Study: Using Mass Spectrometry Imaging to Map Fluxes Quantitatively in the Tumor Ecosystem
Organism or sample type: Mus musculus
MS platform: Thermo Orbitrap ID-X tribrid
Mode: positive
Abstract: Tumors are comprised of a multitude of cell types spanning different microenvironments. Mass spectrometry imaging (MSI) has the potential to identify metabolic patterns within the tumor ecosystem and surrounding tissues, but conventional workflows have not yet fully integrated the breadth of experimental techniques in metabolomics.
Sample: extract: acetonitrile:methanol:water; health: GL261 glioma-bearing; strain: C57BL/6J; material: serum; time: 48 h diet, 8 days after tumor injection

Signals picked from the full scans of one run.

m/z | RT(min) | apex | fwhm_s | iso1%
118.091 | 4.05 | 2.3e5 | 12 | 10
119.091 | 4.05 | 2.0e5 | 15 | 11
137.046 | 4.09 | 1.6e7 | 6 | -
119.089 | 4.09 | 1.0e7 | 10 | 0
85.028 | 4.09 | 2.0e6 | 14 | 3
118.089 | 4.09 | 1.2e6 | 14 | 2
204.128 | 4.09 | 5.2e5 | 14 | 21
204.127 | 4.09 | 2.4e5 | 16 | -
118.086 | 4.12 | 1.3e8 | 14 | 0
204.123 | 4.12 | 5.7e7 | 14 | 18
206.129 | 4.12 | 1.9e7 | 14 | 7
86.096 | 4.12 | 5.1e6 | 18 | -
144.102 | 4.12 | 4.1e5 | 14 | 5
145.049 | 4.12 | 2.8e5 | 14 | 13
140.056 | 4.12 | 2.4e5 | 8 | -
205.120 | 4.12 | 1.9e5 | 14 | -
85.028 | 4.16 | 2.2e6 | 10 | 3
118.090 | 4.16 | 4.9e5 | 12 | -
137.049 | 4.16 | 2.6e5 | 12 | -
118.091 | 4.16 | 2.3e5 | 8 | -
204.130 | 4.16 | 1.9e5 | 14 | -
537.169 | 4.19 | 8.5e5 | 14 | 41
542.185 | 4.19 | 4.5e5 | 12 | 34
272.098 | 4.19 | 3.3e5 | 16 | -
540.179 | 4.19 | 2.9e5 | 14 | -
539.175 | 4.19 | 2.7e5 | 14 | -
119.035 | 4.19 | 2.3e5 | 8 | 11
541.182 | 4.19 | 2.0e5 | 14 | -
137.046 | 4.22 | 5.0e7 | 14 | 0
138.049 | 4.22 | 5.7e6 | 10 | -
122.096 | 4.22 | 5.4e6 | 18 | -
269.088 | 4.22 | 2.5e6 | 14 | 16
140.056 | 4.22 | 5.1e5 | 10 | -
274.105 | 4.22 | 4.7e5 | 16 | 12
110.035 | 4.22 | 3.9e5 | 14 | 8
202.119 | 4.26 | 4.2e5 | 12 | 20
137.049 | 4.26 | 3.8e5 | 16 | 11
118.086 | 4.29 | 1.0e7 | 8 | -
138.049 | 4.29 | 4.0e6 | 10 | -
92.037 | 4.29 | 6.3e5 | 42 | -
291.070 | 4.32 | 4.2e5 | 22 | 18
130.086 | 4.32 | 1.8e5 | 18 | 7
132.102 | 4.39 | 1.6e7 | 31 | 7
86.096 | 4.39 | 8.7e6 | 12 | 6
209.092 | 4.39 | 2.2e5 | 15 | 10
69.070 | 4.43 | 3.0e5 | 13 | -
139.050 | 4.43 | 2.9e5 | 29 | -
79.042 | 4.46 | 3.5e5 | 34 | -
248.149 | 4.46 | 2.6e5 | 13 | 16
86.096 | 4.50 | 5.1e6 | 8 | -
176.128 | 4.50 | 2.8e5 | 13 | 6
146.980 | 4.50 | 2.5e5 | 25 | -
138.055 | 4.57 | 8.5e5 | 15 | 6
144.982 | 4.60 | 5.5e5 | 27 | -
166.086 | 4.60 | 2.4e5 | 15 | 8
112.051 | 4.64 | 1.6e6 | 6 | -
88.064 | 4.64 | 2.8e5 | 32 | -
150.058 | 4.67 | 1.4e7 | 11 | 10
133.032 | 4.67 | 4.7e6 | 13 | 9
104.053 | 4.67 | 2.3e6 | 15 | 7
102.055 | 4.67 | 4.7e5 | 13 | 3
122.096 | 4.71 | 5.4e6 | 8 | -
112.051 | 4.71 | 2.8e6 | 11 | -
113.054 | 4.71 | 4.8e5 | 13 | -
244.093 | 4.71 | 4.5e5 | 13 | 10
114.057 | 4.71 | 2.6e5 | 13 | -
115.061 | 4.71 | 1.9e5 | 13 | -
91.054 | 4.74 | 3.1e5 | 6 | 10
118.065 | 4.78 | 4.3e6 | 8 | 9
104.071 | 4.78 | 2.3e6 | 13 | 4
188.066 | 4.78 | 2.3e5 | 15 | -
188.070 | 4.81 | 3.9e7 | 15 | 12
205.097 | 4.81 | 1.8e7 | 15 | 12
122.096 | 4.81 | 5.8e6 | 10 | -
144.081 | 4.81 | 3.1e6 | 13 | 9
159.092 | 4.81 | 1.5e6 | 13 | 8
118.086 | 4.81 | 1.3e6 | 8 | -
132.081 | 4.81 | 1.3e6 | 13 | 7
170.060 | 4.81 | 1.3e6 | 13 | 9
117.057 | 4.81 | 5.5e5 | 15 | -
409.187 | 4.81 | 5.3e5 | 13 | 22
91.054 | 4.81 | 4.4e5 | 8 | 7
115.054 | 4.81 | 3.9e5 | 13 | -
143.073 | 4.81 | 3.9e5 | 13 | 4
142.065 | 4.81 | 3.3e5 | 13 | 8
130.065 | 4.81 | 2.8e5 | 13 | 7
160.076 | 4.81 | 2.2e5 | 15 | 10
188.066 | 4.85 | 2.1e5 | 8 | -
188.065 | 4.85 | 2.0e5 | 13 | -
146.060 | 4.88 | 4.8e6 | 17 | 9
181.038 | 4.92 | 7.4e5 | 32 | -
177.044 | 4.95 | 2.3e6 | 32 | -
179.041 | 4.95 | 2.3e6 | 32 | -
713.067 | 4.99 | 2.6e6 | 13 | 7
711.070 | 4.99 | 2.2e6 | 13 | 7
338.050 | 4.99 | 2.1e6 | 8 | -
340.047 | 4.99 | 1.7e6 | 8 | -
285.047 | 4.99 | 1.6e6 | 8 | -
717.061 | 4.99 | 1.2e6 | 13 | 6
115.050 | 4.99 | 1.2e6 | 8 | -
130.086 | 4.99 | 1.1e6 | 10 | 5
336.053 | 4.99 | 1.1e6 | 8 | -
709.073 | 4.99 | 1.0e6 | 15 | 8
287.044 | 4.99 | 1.0e6 | 8 | -
283.050 | 4.99 | 9.8e5 | 8 | -
342.044 | 4.99 | 7.2e5 | 8 | -
92.037 | 4.99 | 7.1e5 | 17 | -
133.061 | 4.99 | 6.2e5 | 8 | -
90.055 | 4.99 | 3.6e5 | 8 | -
446.054 | 4.99 | 3.3e5 | 8 | 13
289.041 | 4.99 | 3.1e5 | 8 | -
84.081 | 4.99 | 3.0e5 | 10 | -
391.054 | 4.99 | 2.8e5 | 8 | -
444.057 | 4.99 | 2.8e5 | 8 | -
393.051 | 4.99 | 2.7e5 | 8 | -
707.076 | 4.99 | 2.6e5 | 15 | -
116.054 | 4.99 | 2.2e5 | 8 | -
153.041 | 5.02 | 9.2e5 | 8 | -
285.083 | 5.02 | 2.7e5 | 8 | -
212.095 | 5.06 | 3.4e6 | 17 | 8
279.101 | 5.06 | 3.6e5 | 12 | -
160.097 | 5.06 | 3.2e5 | 12 | -
280.104 | 5.06 | 1.9e5 | 10 | -
118.086 | 5.09 | 2.1e7 | 12 | 6
72.081 | 5.09 | 9.3e6 | 8 | 4
169.036 | 5.09 | 2.4e6 | 8 | 15
163.054 | 5.09 | 5.3e5 | 12 | -
116.075 | 5.09 | 1.9e5 | 10 | -
281.108 | 5.09 | 1.8e5 | 10 | -
70.065 | 5.13 | 2.3e7 | 8 | 7
117.074 | 5.13 | 1.3e7 | 10 | 6
102.128 | 5.13 | 4.2e5 | 48 | -
194.085 | 5.13 | 3.0e5 | 14 | -
116.074 | 5.13 | 2.9e5 | 12 | -
173.410 | 5.13 | 2.1e5 | 14 | -
116.071 | 5.16 | 1.9e8 | 10 | 8
122.096 | 5.16 | 8.3e6 | 25 | -
231.134 | 5.16 | 1.8e6 | 10 | 18
171.113 | 5.16 | 1.1e6 | 36 | 9
92.037 | 5.16 | 1.0e6 | 8 | 4
79.042 | 5.16 | 8.7e5 | 15 | 5
117.068 | 5.16 | 7.3e5 | 10 | -
121.087 | 5.16 | 6.4e5 | 10 | -
120.102 | 5.16 | 5.7e5 | 12 | 11
227.175 | 5.16 | 4.8e5 | 10 | 15
81.045 | 5.16 | 4.4e5 | 71 | -
80.049 | 5.16 | 4.2e5 | 19 | -
393.329 | 5.16 | 3.9e5 | 12 | 63
173.408 | 5.16 | 3.6e5 | 10 | -
70.066 | 5.16 | 3.5e5 | 10 | -
73.075 | 5.16 | 3.2e5 | 10 | -
138.053 | 5.16 | 2.9e5 | 10 | -
202.180 | 5.16 | 2.8e5 | 19 | -
70.066 | 5.16 | 2.6e5 | 10 | -
124.087 | 5.16 | 2.5e5 | 59 | -
247.129 | 5.16 | 2.3e5 | 8 | -
194.048 | 5.16 | 2.0e5 | 12 | -
152.071 | 5.16 | 2.0e5 | 12 | -
327.158 | 5.16 | 1.8e5 | 10 | -
70.065 | 5.20 | 1.8e7 | 10 | 10
219.019 | 5.20 | 6.8e5 | 8 | 12
168.069 | 5.20 | 4.9e5 | 10 | -
225.196 | 5.20 | 2.4e5 | 19 | -
116.070 | 5.23 | 4.1e7 | 8 | -
146.081 | 5.30 | 2.7e5 | 13 | -
152.057 | 5.30 | 2.5e5 | 13 | 6
170.092 | 5.34 | 7.5e6 | 11 | 8
126.103 | 5.34 | 3.5e5 | 9 | -
95.060 | 5.34 | 3.0e5 | 11 | -
229.155 | 5.34 | 2.4e5 | 17 | 9
91.054 | 5.37 | 1.5e6 | 6 | -
163.116 | 5.41 | 9.7e6 | 6 | 3
174.185 | 5.41 | 1.3e6 | 8 | -
162.108 | 5.41 | 6.8e5 | 8 | -
162.117 | 5.41 | 5.1e5 | 13 | -
189.123 | 5.41 | 4.4e5 | 11 | 19
162.106 | 5.41 | 2.3e5 | 11 | -
162.112 | 5.44 | 1.6e8 | 8 | 8
165.054 | 5.44 | 6.6e6 | 8 | 9
102.091 | 5.44 | 1.2e6 | 11 | 4
103.039 | 5.44 | 9.6e5 | 11 | 3
163.110 | 5.44 | 5.4e5 | 11 | -
121.065 | 5.44 | 2.1e5 | 8 | -
182.081 | 5.48 | 2.3e7 | 13 | 10
160.133 | 5.48 | 1.9e7 | 6 | 13
136.076 | 5.48 | 1.1e7 | 13 | 8
123.044 | 5.48 | 3.8e6 | 10 | 6
118.065 | 5.48 | 3.2e6 | 13 | 7
147.044 | 5.48 | 2.2e6 | 13 | 8
95.049 | 5.48 | 2.2e6 | 13 | 5
363.155 | 5.48 | 4.1e5 | 10 | 16
162.118 | 5.48 | 2.0e5 | 11 | -
103.054 | 5.48 | 1.9e5 | 13 | 7
91.054 | 5.51 | 5.9e6 | 8 | 5
144.982 | 5.51 | 3.7e6 | 19 | 4
160.133 | 5.55 | 3.1e7 | 8 | 8
146.118 | 5.55 | 3.5e6 | 8 | 7
119.049 | 5.55 | 3.1e6 | 15 | 7
101.060 | 5.55 | 2.0e5 | 13 | -
174.185 | 5.58 | 3.1e6 | 19 | 9
